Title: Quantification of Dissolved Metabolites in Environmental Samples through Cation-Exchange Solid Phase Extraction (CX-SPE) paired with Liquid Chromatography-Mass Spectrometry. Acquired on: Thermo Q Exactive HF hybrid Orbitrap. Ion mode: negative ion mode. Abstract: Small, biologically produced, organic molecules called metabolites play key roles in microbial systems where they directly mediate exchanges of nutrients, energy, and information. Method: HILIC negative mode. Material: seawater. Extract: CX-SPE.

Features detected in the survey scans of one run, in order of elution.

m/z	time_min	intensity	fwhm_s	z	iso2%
131.044	2.56	6.1e4	23	-	-
252.101	2.56	6.0e4	8	-	-
189.089	2.56	5.9e4	8	-	-
146.055	2.56	5.9e4	23	-	-
229.085	2.56	5.7e4	31	-	-
178.073	2.56	5.6e4	13	-	-
129.045	2.56	5.5e4	7	-	-
195.067	2.56	4.7e4	14	-	-
192.089	2.56	4.7e4	8	-	-
251.106	2.56	4.7e4	8	-	-
170.047	2.56	4.5e4	14	-	-
215.105	2.56	4.5e4	25	-	-
226.074	2.56	4.5e4	13	-	-
165.041	2.56	4.3e4	31	-	-
379.139	2.56	4.1e4	53	-	-
217.084	2.56	4.1e4	12	-	-
232.084	2.56	3.9e4	20	-	-
207.050	2.58	3.8e4	23	-	-
61.027	2.61	5.6e4	16	-	-
146.965	2.62	9.6e4	29	-	-
157.012	2.62	5.5e4	40	-	-
131.071	2.64	3.2e5	23	-	-
194.906	2.64	1.1e5	33	-	-
286.913	2.64	7.0e4	17	-	-
285.272	2.64	4.4e4	26	-	-
152.986	2.64	3.9e4	12	-	-
182.047	2.65	3.8e4	8	-	-
208.935	2.69	1.6e5	35	-	-
144.045	2.69	6.5e4	16	-	-
108.019	2.70	2.0e5	8	-	-
134.072	2.70	1.6e5	17	-	-
69.008	2.70	1.2e5	6	-	-
109.051	2.70	1.0e5	7	-	-
188.939	2.70	8.0e4	6	-	-
66.017	2.70	4.4e4	5	-	-
155.946	2.70	3.7e4	29	-	-
66.009	2.72	3.1e5	7	-	-
76.987	2.72	1.0e5	9	-	-
160.062	2.72	1.0e5	12	-	-
312.012	2.72	7.7e4	47	-	-
76.003	2.72	5.6e4	7	-	-
132.020	2.72	3.8e4	9	-	-
61.027	2.76	5.2e4	12	-	-
61.002	2.78	2.3e5	8	-	-
233.155	2.78	6.9e4	33	-	-
127.003	2.78	5.3e4	17	-	-
226.010	2.78	4.7e4	89	-	-
386.183	2.78	4.6e4	33	-	-
94.963	2.78	4.0e4	26	-	-
116.959	2.78	3.9e4	20	-	-
229.145	2.78	3.9e4	10	-	-
61.002	2.79	3.1e5	9	-	-
122.035	2.79	2.9e5	7	-	-
77.969	2.79	1.9e5	67	-	-
104.024	2.79	1.0e5	6	-	-
212.134	2.79	4.7e4	6	-	-
141.000	2.81	1.2e5	9	-	-
158.047	2.81	8.3e4	10	-	-
337.332	2.81	8.1e4	40	-	-
212.018	2.81	7.4e4	29	-	-
217.877	2.81	5.2e4	9	-	-
100.003	2.81	4.9e4	31	-	-
137.071	2.81	4.2e4	15	-	-
132.867	2.83	1.5e5	24	-	-
110.024	2.83	8.1e4	12	-	-
227.058	2.83	5.4e4	51	-	-
219.874	2.83	5.3e4	7	-	-
123.950	2.83	4.8e4	5	-	-
346.873	2.83	4.4e4	14	-	-
225.077	2.83	4.4e4	16	-	-
93.996	2.83	4.2e4	8	-	-
95.968	2.83	3.7e4	7	-	-
123.901	2.86	1.7e5	17	-	-
169.834	2.86	1.3e5	10	-	-
134.865	2.86	9.6e4	23	-	-
348.871	2.86	3.9e4	5	-	-
337.907	2.87	3.2e5	10	-	-
140.965	2.87	3.1e5	8	-	-
338.993	2.87	1.3e5	6	-	-
339.905	2.87	1.3e5	10	-	-
302.922	2.87	1.2e5	7	-	-
81.952	2.87	1.1e5	9	-	-
167.836	2.87	1.0e5	7	-	-
171.831	2.87	9.0e4	6	-	-
61.027	2.87	7.6e4	7	-	-
473.284	2.87	7.4e4	87	-	-
125.899	2.87	7.1e4	14	-	-
528.005	2.87	5.1e4	11	-	-
140.395	2.87	5.0e4	7	-	-
139.537	2.87	4.3e4	7	-	-
173.927	2.87	3.7e4	6	-	-
140.962	2.89	1.2e5	8	-	-
167.053	2.89	1.1e5	5	-	-
260.130	2.89	6.3e4	28	-	-
136.862	2.89	4.8e4	24	-	-
313.932	2.89	4.8e4	18	-	-
527.983	2.89	4.5e4	9	-	-
122.962	2.89	4.3e4	10	-	-
206.163	2.90	8.5e4	123	-	-
139.996	2.90	6.2e4	9	-	-
